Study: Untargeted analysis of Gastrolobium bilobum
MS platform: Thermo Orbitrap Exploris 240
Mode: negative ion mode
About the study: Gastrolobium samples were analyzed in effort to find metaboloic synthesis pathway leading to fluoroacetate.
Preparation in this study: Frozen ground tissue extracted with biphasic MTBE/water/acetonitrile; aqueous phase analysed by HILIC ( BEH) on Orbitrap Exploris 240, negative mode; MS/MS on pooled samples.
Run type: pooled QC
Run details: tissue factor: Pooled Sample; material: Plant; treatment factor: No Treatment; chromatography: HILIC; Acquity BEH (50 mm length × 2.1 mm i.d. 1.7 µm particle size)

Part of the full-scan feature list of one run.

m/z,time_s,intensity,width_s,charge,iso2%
463.1249,36,6.8e4,2,-,-
623.0346,36,5.6e4,4,1,-
449.1503,36,4.8e4,4,-,-
337.1142,36,4.6e4,3,-,-
322.9865,36,4.4e4,10,-,-
341.0306,36,3.1e4,3,-,-
68.0016,36,3.0e4,1,-,-
257.9838,37,3.6e4,7,-,-
155.8657,37,3.3e4,3,-,-
510.2192,37,3.3e4,3,-,-
272.8833,37,2.8e4,5,-,-
120.0315,37,3.8e4,2,-,-
171.9470,37,3.0e4,8,-,-
231.1238,37,2.8e4,3,-,-
293.9712,37,7.0e4,5,-,-
348.9074,37,3.7e4,11,-,-
375.0909,37,3.5e4,3,-,-
145.9236,37,4.7e5,5,-,-
116.9285,37,3.9e5,2,-,-
296.1000,37,1.1e5,6,-,-
314.0130,37,5.8e4,8,-,-
254.0435,37,4.3e4,3,-,-
175.9812,37,3.6e4,5,-,-
463.2549,37,3.3e4,1,-,-
493.2293,37,3.3e4,3,-,-
385.1141,38,1.1e5,3,1,-
263.0021,38,6.9e4,5,-,-
312.8362,38,5.3e4,9,-,-
464.1777,38,3.7e4,5,-,-
246.9916,38,2.9e4,8,-,-
206.0670,38,4.7e5,3,1,-
308.0389,38,1.1e5,5,-,-
196.0382,38,9.0e4,3,-,-
407.1349,38,4.7e4,6,-,-
184.9850,38,3.8e4,6,-,-
153.8686,38,3.7e4,4,-,-
391.0803,38,4.0e4,4,-,-
355.1035,39,1.9e5,4,-,-
212.0048,39,7.1e4,5,-,-
227.0537,39,6.3e4,2,-,-
448.1100,39,6.3e4,3,-,-
82.9719,39,3.5e4,18,-,-
350.0727,39,3.4e4,3,-,-
209.0668,39,3.1e4,3,-,-
288.9658,39,4.0e5,3,1,-
157.0506,39,1.4e5,5,-,-
256.9759,39,6.3e4,4,-,-
279.0097,39,3.2e4,2,-,-
326.1877,39,2.9e4,9,-,-
274.0181,39,2.6e5,2,-,-
418.0993,39,1.3e5,4,1,-
257.0280,39,1.1e5,3,-,-
128.9322,39,6.3e4,6,-,-
246.9991,39,5.9e4,2,-,-
426.1156,39,5.7e4,5,-,-
171.8315,39,4.1e4,9,-,-
213.9100,39,3.9e4,5,-,-
575.2340,39,3.6e4,1,-,-
363.1195,39,3.3e4,6,-,-
356.9536,39,3.2e4,2,-,-
381.0675,40,1.5e5,2,-,-
329.9686,40,9.5e4,3,-,-
289.9921,40,4.5e4,3,-,-
143.0350,40,5.0e4,2,-,-
377.1090,40,4.9e4,4,-,-
159.0300,40,3.7e4,4,-,-
356.1069,40,3.5e4,3,-,-
230.0128,40,7.7e4,3,-,-
181.0718,40,7.4e4,4,-,-
289.1656,40,6.3e4,4,-,-
167.8367,40,5.1e4,8,-,-
91.0241,40,3.9e4,9,-,-
301.1124,40,3.1e4,3,-,-
346.1143,41,8.8e4,4,-,-
272.8831,41,3.9e4,5,-,-
309.1191,41,3.8e4,8,-,-
350.1458,41,3.7e4,6,-,-
406.1350,41,3.6e4,6,-,-
256.0310,41,3.3e4,6,-,-
116.9285,41,3.8e5,4,-,-
203.0924,41,7.3e4,3,-,-
349.0775,41,4.9e4,4,-,-
336.0857,41,3.7e4,2,-,-
91.0070,41,2.3e5,11,-,-
91.0005,41,2.3e5,2,-,-
129.9758,41,1.5e5,10,-,-
287.1501,41,1.0e5,3,-,-
319.0823,41,6.1e4,4,-,-
163.9858,41,3.4e4,7,-,-
101.9337,42,4.7e5,6,-,-
149.0455,42,1.1e5,3,-,-
119.0350,42,5.4e4,2,-,-
171.0299,42,4.6e4,2,-,-
212.0412,42,4.2e4,2,-,-
289.0363,42,3.9e4,5,-,-
312.1721,42,3.7e4,9,-,-
248.9710,42,3.3e4,3,-,-
197.8522,42,3.2e4,2,-,-
223.9000,42,3.0e4,9,-,-
120.0316,42,3.0e4,1,-,-
128.9596,42,1.3e5,21,-,-
232.0807,42,9.4e4,4,-,-
185.0222,42,6.9e4,3,-,-
208.9347,42,3.7e4,6,-,-
236.9529,42,3.3e4,10,-,-
262.9759,42,2.9e4,8,-,-
235.9972,42,2.9e4,4,-,-
101.0244,42,1.1e5,3,-,-
235.9535,42,5.8e4,5,-,-
382.0790,42,3.6e4,3,-,-
236.0125,42,3.2e4,2,-,-
129.0193,42,3.9e5,2,-,-
100.0040,42,3.5e5,2,-,-
119.9470,42,1.4e5,10,-,-
111.0087,42,1.2e5,2,-,-
299.0651,42,1.0e5,4,-,-
169.8341,42,6.2e4,8,-,-
387.1297,42,5.6e4,4,-,-
263.0400,42,3.8e4,5,-,-
119.9244,42,3.5e4,3,-,-
116.9285,43,4.1e5,2,-,-
337.0690,43,3.2e5,3,1,35
355.1583,43,1.1e5,12,-,-
331.0031,43,7.9e4,7,-,-
102.9568,43,6.9e4,9,-,-
190.0544,43,6.7e4,3,-,-
275.0707,43,5.8e4,3,-,-
301.0929,43,5.7e4,4,-,-
104.9539,43,3.2e4,2,-,-
229.9010,43,1.6e5,13,-,-
316.0552,43,1.4e5,6,1,-
204.9247,43,3.4e4,7,-,-
277.1844,43,3.3e4,10,-,-
243.8994,43,3.2e4,3,-,-
335.0989,43,3.1e4,6,-,-
401.0331,43,3.1e4,3,-,-
533.1771,43,3.0e4,2,-,-
187.8610,43,3.0e4,5,-,-
144.0020,43,2.9e4,2,-,-
72.9931,43,1.8e5,6,-,-
293.0345,43,4.6e4,4,-,-
332.0292,43,4.3e4,6,-,-
238.0095,43,4.0e4,3,-,-
294.0468,43,3.6e4,3,-,-
134.0471,43,1.5e5,1,-,-
294.0736,43,9.1e4,6,-,-
358.1007,43,4.7e4,2,-,-
201.9450,43,3.8e4,2,-,-
554.9964,43,3.2e4,2,-,-
100.0040,44,4.3e5,5,-,-
327.0873,44,9.0e4,5,-,-
285.0979,44,4.4e4,3,-,-
68.0142,44,7.2e4,5,-,-
102.0197,44,4.6e4,3,-,-
333.0828,44,4.6e4,8,-,-
190.8426,44,4.5e4,3,-,-
315.0393,44,3.7e4,3,-,-
372.0058,44,3.6e4,1,-,-
137.0356,44,6.1e4,3,-,-
388.0887,44,5.8e4,4,-,-
362.1094,44,4.5e4,3,-,-
345.1192,44,1.0e5,4,1,-
235.9261,44,4.8e4,11,-,-
245.8750,44,4.6e4,12,-,-
350.0727,44,2.9e4,3,-,-
191.0561,45,2.2e5,3,-,-
290.9814,45,7.6e4,3,-,-
383.0832,45,4.8e4,2,-,-
356.0127,45,4.2e4,4,-,-
91.0003,45,2.4e5,3,-,-
297.1531,45,7.5e4,19,-,-
276.0343,45,4.3e4,2,-,-
209.0668,45,3.9e4,4,-,-
259.0435,45,3.7e4,2,-,-
88.9881,45,2.8e4,3,-,-
332.0965,45,2.7e5,2,1,-
173.0819,45,1.6e5,3,-,-
383.1896,45,1.2e5,13,-,-
231.9439,45,1.1e5,12,-,-
227.0566,45,9.3e4,1,-,-
354.0784,45,8.4e4,3,-,-
319.1148,45,6.4e4,2,-,-
382.0934,45,5.8e4,2,-,-
452.2142,45,4.2e4,2,-,-
259.1186,45,4.1e4,3,-,-
215.0144,45,3.6e4,3,-,-
254.0801,46,3.9e5,3,1,30
150.0561,46,2.8e5,4,-,-
276.0622,46,1.4e5,3,-,-
135.8948,46,1.4e5,13,-,-
316.0343,46,1.3e5,2,-,-
313.0260,46,9.7e4,3,-,-
319.0550,46,9.7e4,3,-,-
459.1967,46,9.5e4,1,-,-
359.0316,46,8.8e4,3,-,-
403.0061,46,5.5e4,2,-,-
273.0071,46,4.6e4,2,-,-
278.0591,46,4.6e4,2,-,-
386.0160,46,4.0e4,2,-,-
303.0810,46,4.1e5,3,1,-
